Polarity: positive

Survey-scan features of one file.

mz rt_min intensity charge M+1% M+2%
571.465 14.83 5.0e1 - - -
532.490 14.83 4.4e1 - - -
468.448 14.84 7.7e1 - - -
512.412 14.84 7.3e1 - - -
266.257 14.84 6.0e1 - - -
556.446 14.84 5.5e1 - - -
438.396 14.85 9.1e1 - - -
186.979 14.85 7.8e1 - - -
746.569 14.85 4.9e1 - - -
552.553 14.85 4.4e1 - - -
384.205 14.86 8.8e1 - - -
702.536 14.86 7.2e1 - - -
542.434 14.86 7.0e1 - - -
475.410 14.86 5.6e1 - - -
423.347 14.86 5.5e1 - - -
282.539 14.86 4.2e1 - - -
421.349 14.86 3.8e1 - - -
584.487 14.87 4.7e1 - - -
493.459 14.87 4.5e1 - - -
508.482 14.87 5.8e1 - - -
479.439 14.87 4.8e1 - - -
546.497 14.87 3.8e1 - - -
639.285 14.87 3.7e1 1 49 -
466.438 14.88 9.3e1 - - -
514.446 14.88 5.0e1 - - -
477.418 14.88 4.3e1 - - -
469.443 14.88 3.8e1 - - -
540.440 14.89 5.8e1 - - -
396.333 14.89 5.6e1 - - -
586.460 14.89 5.1e1 - - -
282.543 14.89 4.7e1 - - -
439.398 14.89 3.7e1 - - -
482.437 14.90 1.3e2 - - -
464.424 14.90 7.0e1 - - -
507.470 14.90 5.1e1 - - -
284.917 14.90 5.1e1 - - -
462.409 14.90 4.7e1 - - -
149.024 14.90 3.9e1 - - -
658.516 14.91 1.0e2 1 43 47
512.422 14.91 6.9e1 - - -
507.464 14.91 5.4e1 - - -
516.453 14.91 4.7e1 - - -
476.419 14.92 6.9e1 - - -
538.534 14.92 5.2e1 - - -
440.367 14.92 1.1e2 - - -
540.454 14.92 6.2e1 - - -
465.411 14.92 5.5e1 - - -
340.200 14.92 4.8e1 - - -
439.389 14.92 4.7e1 - - -
521.476 14.92 4.2e1 - - -
602.560 14.92 3.7e1 - - -
247.243 14.93 9.4e1 - - -
443.338 14.93 5.2e1 - - -
408.362 14.93 4.7e1 - - -
445.332 14.93 4.6e1 - - -
592.578 14.93 4.6e1 - - -
357.268 14.93 4.4e1 - - -
564.552 14.94 1.3e2 - - -
141.982 14.94 9.9e1 - - -
424.371 14.94 9.5e1 - - -
498.402 14.94 7.0e1 - - -
562.527 14.94 5.9e1 - - -
616.476 14.94 4.8e1 - - -
451.393 14.94 4.7e1 - - -
452.412 14.95 1.0e2 - - -
548.510 14.95 6.4e1 - - -
584.489 14.95 5.7e1 - - -
366.327 14.95 4.9e1 - - -
172.133 14.95 3.9e1 - - -
451.402 14.95 3.8e1 - - -
338.199 14.96 1.0e2 - - -
401.286 14.96 4.5e1 - - -
382.199 14.96 4.3e1 - - -
576.543 14.97 5.4e1 - - -
544.481 14.97 4.7e1 - - -
618.588 14.97 4.3e1 - - -
614.492 14.98 1.1e2 - - -
516.460 14.98 6.0e1 - - -
571.475 14.98 5.9e1 - - -
463.400 14.98 4.3e1 - - -
622.622 14.98 4.2e1 - - -
542.444 14.98 7.2e1 - - -
556.456 14.98 5.9e1 - - -
527.436 14.98 4.8e1 - - -
450.402 14.98 4.8e1 - - -
488.403 14.98 4.6e1 - - -
703.550 14.98 4.4e1 - - -
588.557 14.98 3.9e1 - - -
554.564 14.98 3.8e1 - - -
530.463 14.99 7.0e1 - - -
550.532 14.99 5.6e1 - - -
538.536 14.99 5.6e1 - - -
495.468 14.99 5.6e1 - - -
479.434 14.99 5.1e1 - - -
391.286 14.99 4.3e1 - - -
245.884 14.99 4.3e1 - - -
426.402 14.99 4.2e1 - - -
149.957 14.99 4.2e1 - - -
490.433 15.00 7.2e1 - - -
493.452 15.01 5.3e1 - - -
423.354 15.01 5.3e1 - - -
574.523 15.01 4.9e1 - - -
488.417 15.01 4.9e1 - - -
498.504 15.01 4.5e1 - - -
642.500 15.01 3.8e1 - - -
534.497 15.02 7.2e1 - - -
476.419 15.02 5.9e1 - - -
436.388 15.02 4.9e1 - - -
588.537 15.02 4.4e1 - - -
506.467 15.03 1.0e2 - - -
145.956 15.03 5.0e1 - - -
554.455 15.03 4.6e1 - - -
336.324 15.03 1.2e2 1 37 -
570.464 15.03 1.1e2 - - -
530.468 15.03 5.9e1 - - -
485.390 15.04 5.7e1 - - -
475.409 15.04 4.9e1 - - -
544.491 15.05 5.0e1 - - -
391.300 15.05 4.6e1 - - -
610.617 15.05 3.9e1 - - -
536.513 15.06 7.1e1 - - -
496.408 15.06 5.6e1 - - -
436.380 15.06 4.6e1 - - -
270.282 15.06 4.4e1 - - -
512.512 15.06 4.2e1 - - -
379.305 15.06 3.8e1 - - -
533.488 15.07 5.3e1 - - -
450.408 15.07 5.1e1 - - -
543.452 15.07 4.2e1 - - -
526.434 15.08 1.1e2 - - -
512.416 15.08 8.0e1 - - -
366.322 15.08 6.3e1 - - -
550.531 15.08 6.0e1 - - -
556.466 15.09 7.7e1 - - -
578.568 15.09 6.5e1 - - -
644.262 15.09 4.7e1 - - -
419.342 15.09 4.4e1 - - -
650.648 15.09 3.7e1 - - -
554.455 15.09 6.1e1 - - -
464.427 15.09 5.8e1 - - -
637.267 15.09 5.8e1 - - -
679.199 15.09 5.6e1 - - -
540.445 15.09 5.5e1 - - -
669.260 15.09 5.3e1 - - -
618.594 15.09 5.2e1 - - -
626.565 15.09 5.0e1 - - -
441.352 15.09 4.4e1 - - -
670.259 15.09 3.9e1 - - -
538.526 15.10 7.0e1 - - -
493.447 15.10 6.9e1 - - -
421.348 15.10 5.5e1 - - -
313.261 15.10 4.5e1 - - -
489.410 15.10 4.0e1 - - -
511.505 15.10 4.0e1 - - -
453.784 15.10 4.0e1 - - -
623.528 15.10 3.9e1 - - -
466.433 15.11 1.2e2 - - -
452.407 15.11 9.9e1 - - -
291.262 15.11 7.3e1 - - -
600.499 15.11 7.3e1 - - -
637.259 15.11 5.3e1 - - -
146.981 15.11 5.0e1 - - -
245.881 15.11 4.7e1 - - -
515.431 15.11 3.9e1 - - -
530.457 15.12 6.9e1 - - -
408.361 15.12 6.1e1 - - -
453.412 15.12 6.0e1 - - -
435.368 15.12 5.5e1 - - -
149.026 15.12 5.0e1 - - -
596.600 15.12 4.3e1 - - -
634.618 15.12 4.3e1 - - -
687.258 15.12 4.1e1 - - -
463.396 15.12 3.9e1 - - -
1241.541 15.13 1.1e2 1 80 37
643.258 15.13 9.0e1 - - -
478.440 15.13 8.9e1 - - -
678.207 15.13 8.2e1 - - -
679.193 15.13 8.1e1 1 34 -
445.323 15.13 6.3e1 - - -
554.563 15.13 5.3e1 - - -
485.382 15.13 5.1e1 - - -
622.503 15.13 4.9e1 - - -
149.954 15.13 4.8e1 - - -
760.571 15.13 3.9e1 - - -
462.397 15.14 5.7e1 - - -
448.384 15.14 3.8e1 - - -
677.191 15.14 1.2e2 - - -
493.454 15.14 7.0e1 - - -
653.264 15.14 6.7e1 1 60 -
533.481 15.14 6.0e1 - - -
450.400 15.14 5.7e1 - - -
456.456 15.14 5.6e1 - - -
568.578 15.14 5.3e1 - - -
491.436 15.14 5.3e1 - - -
394.348 15.14 4.4e1 - - -
846.647 15.14 4.3e1 - - -
470.471 15.15 5.6e1 - - -
676.181 15.15 5.6e1 - - -
463.405 15.15 4.8e1 - - -
531.467 15.15 4.6e1 - - -
545.483 15.15 4.6e1 - - -
543.451 15.15 4.0e1 - - -
419.333 15.15 3.9e1 - - -
620.602 15.16 8.3e1 - - -
396.338 15.16 6.8e1 - - -
516.456 15.16 6.5e1 - - -
503.429 15.16 5.0e1 - - -
510.397 15.16 4.9e1 - - -
565.561 15.16 4.9e1 - - -
621.619 15.16 4.4e1 - - -
650.661 15.16 4.1e1 - - -
567.563 15.16 3.9e1 - - -
141.983 15.17 1.3e2 - - -
528.417 15.17 1.2e2 - - -
424.366 15.17 7.9e1 - - -
454.437 15.17 7.8e1 - - -
291.262 15.17 7.6e1 - - -
580.573 15.17 6.8e1 - - -
571.471 15.17 6.1e1 - - -
499.402 15.17 5.3e1 - - -
602.557 15.17 5.1e1 - - -
439.396 15.17 4.4e1 - - -
174.961 15.17 4.1e1 - - -
500.421 15.17 3.7e1 - - -
468.451 15.18 1.2e2 - - -
574.536 15.18 5.9e1 - - -
421.353 15.18 4.9e1 - - -
636.638 15.18 4.6e1 - - -
141.956 15.18 4.5e1 - - -
559.497 15.18 4.3e1 - - -
478.432 15.19 9.2e1 - - -
524.510 15.19 9.1e1 - - -
594.587 15.19 6.8e1 - - -
576.554 15.19 5.9e1 - - -
309.300 15.19 5.9e1 - - -
436.383 15.19 5.5e1 - - -
111.280 15.19 5.3e1 - - -
354.300 15.19 4.0e1 - - -
426.392 15.19 4.0e1 - - -
575.407 15.19 3.9e1 - - -
620.615 15.20 6.4e1 - - -
462.404 15.20 5.7e1 - - -
527.434 15.20 5.6e1 - - -
579.556 15.20 4.8e1 - - -
156.992 15.20 4.5e1 - - -
256.916 15.20 4.5e1 - - -
381.210 15.20 4.0e1 - - -
529.436 15.20 7.9e1 - - -
606.590 15.20 7.7e1 - - -
479.434 15.20 6.8e1 - - -
424.372 15.20 6.7e1 - - -
558.492 15.20 5.5e1 - - -
495.471 15.21 7.6e1 - - -
483.470 15.21 7.3e1 - - -
481.451 15.21 7.2e1 - - -
716.550 15.21 5.6e1 - - -
174.960 15.21 4.3e1 - - -
455.436 15.21 3.8e1 - - -
484.481 15.22 6.3e1 1 47 -
357.264 15.22 5.1e1 - - -
391.291 15.22 5.1e1 - - -
577.409 15.22 4.4e1 - - -
489.411 15.22 4.2e1 - - -
460.386 15.22 3.7e1 - - -
284.913 15.23 9.9e1 - - -
618.599 15.23 6.4e1 - - -
456.446 15.23 5.6e1 - - -
646.629 15.23 4.3e1 - - -
466.424 15.24 1.3e2 - - -
556.450 15.24 8.4e1 - - -
464.420 15.24 6.1e1 - - -
450.406 15.24 5.5e1 - - -
379.308 15.24 5.4e1 - - -
433.344 15.24 4.8e1 - - -
528.426 15.25 1.3e2 - - -
480.453 15.25 1.3e2 - - -
438.387 15.25 9.0e1 - - -
560.514 15.25 7.4e1 - - -
527.443 15.25 5.6e1 - - -
110.019 15.25 4.7e1 - - -
688.517 15.25 4.1e1 - - -
572.454 15.25 1.2e2 - - -
509.487 15.25 8.8e1 - - -
552.554 15.25 8.6e1 - - -
578.560 15.25 8.5e1 - - -
512.419 15.25 7.8e1 - - -
165.991 15.25 6.3e1 - - -
547.493 15.25 6.3e1 - - -
557.469 15.25 5.8e1 - - -
593.564 15.25 5.8e1 - - -
383.213 15.25 5.3e1 - - -
450.389 15.25 5.1e1 - - -
453.410 15.25 4.9e1 - - -
462.397 15.25 4.9e1 - - -
503.439 15.25 4.7e1 - - -
113.967 15.25 4.1e1 - - -
525.524 15.25 4.0e1 - - -
472.378 15.25 3.7e1 - - -
636.637 15.26 4.9e1 - - -
149.950 15.26 4.4e1 - - -
112.519 15.27 1.2e2 - - -
658.520 15.27 1.1e2 - - -
670.297 15.27 1.1e2 1 37 -
542.447 15.27 1.0e2 - - -
538.529 15.27 1.0e2 - - -
335.276 15.27 7.6e1 - - -
142.993 15.27 6.5e1 - - -
512.510 15.27 6.4e1 - - -
487.377 15.27 5.9e1 - - -
383.219 15.27 5.7e1 - - -
447.362 15.27 4.9e1 - - -
434.362 15.27 3.7e1 - - -
550.531 15.28 9.3e1 - - -
592.584 15.28 7.9e1 - - -
590.565 15.28 6.5e1 - - -
498.500 15.28 6.1e1 1 46 -
502.434 15.28 5.9e1 - - -
513.430 15.28 5.6e1 - - -
602.554 15.28 5.1e1 - - -
489.421 15.28 5.1e1 - - -
459.353 15.28 5.0e1 - - -
599.497 15.28 5.0e1 - - -
409.360 15.28 4.2e1 - - -
530.471 15.29 8.0e1 - - -
672.531 15.29 6.6e1 - - -
551.532 15.29 5.7e1 - - -
453.403 15.29 5.6e1 - - -
491.433 15.29 5.4e1 - - -
425.381 15.29 4.5e1 - - -
391.297 15.29 4.4e1 - - -
471.470 15.29 4.3e1 - - -
492.454 15.30 1.2e2 - - -
578.565 15.30 8.7e1 - - -
521.484 15.30 8.7e1 - - -
584.487 15.30 8.5e1 - - -
549.513 15.30 7.2e1 - - -
615.492 15.30 6.6e1 - - -
476.424 15.30 5.9e1 - - -
597.493 15.30 4.6e1 - - -
174.967 15.30 4.3e1 - - -
555.447 15.30 4.1e1 - - -
646.619 15.31 6.2e1 - - -
539.536 15.31 5.2e1 - - -
559.497 15.31 5.2e1 - - -
603.559 15.31 3.9e1 - - -
510.403 15.31 3.8e1 - - -
378.343 15.31 3.7e1 - - -
552.539 15.31 9.2e1 - - -
702.537 15.31 8.4e1 - - -
380.329 15.31 6.9e1 - - -
484.486 15.31 6.4e1 - - -
790.598 15.31 4.8e1 - - -
537.165 15.31 4.7e1 - - -
553.553 15.31 4.1e1 - - -
608.605 15.32 7.7e1 - - -
596.603 15.32 6.0e1 - - -
555.186 15.32 5.8e1 - - -
700.548 15.32 4.3e1 - - -
486.391 15.32 4.3e1 - - -
256.913 15.32 4.0e1 - - -
492.457 15.33 1.1e2 - - -
535.502 15.33 8.6e1 - - -
590.557 15.33 6.9e1 - - -
101.509 15.33 6.3e1 - - -
517.436 15.33 6.3e1 - - -
464.416 15.33 6.1e1 - - -
545.476 15.33 6.0e1 - - -
474.404 15.33 5.4e1 - - -
519.145 15.33 5.4e1 - - -
286.909 15.33 5.3e1 - - -
422.358 15.33 4.9e1 - - -
537.149 15.33 4.7e1 - - -
703.557 15.33 4.6e1 - - -
559.143 15.33 4.4e1 - - -
419.337 15.33 4.3e1 - - -
663.492 15.33 4.0e1 - - -
103.959 15.33 3.8e1 - - -
747.575 15.33 3.8e1 - - -
243.884 15.34 1.2e2 - - -
113.017 15.34 1.1e2 - - -
452.409 15.34 9.7e1 - - -
572.448 15.34 8.8e1 - - -
525.514 15.34 7.4e1 - - -
587.514 15.34 6.1e1 - - -
659.524 15.34 5.4e1 - - -
575.527 15.34 4.8e1 - - -
570.195 15.34 4.7e1 - - -
117.963 15.34 4.3e1 - - -
466.433 15.35 1.1e2 - - -
223.989 15.35 1.0e2 - - -
504.453 15.35 9.9e1 - - -
568.195 15.35 9.8e1 - - -
542.442 15.35 9.8e1 - - -
493.457 15.35 7.3e1 - - -
547.505 15.35 6.3e1 - - -
455.413 15.35 6.0e1 - - -
101.011 15.35 5.9e1 - - -
520.144 15.35 4.6e1 - - -
556.181 15.35 3.9e1 - - -
644.487 15.35 3.8e1 - - -
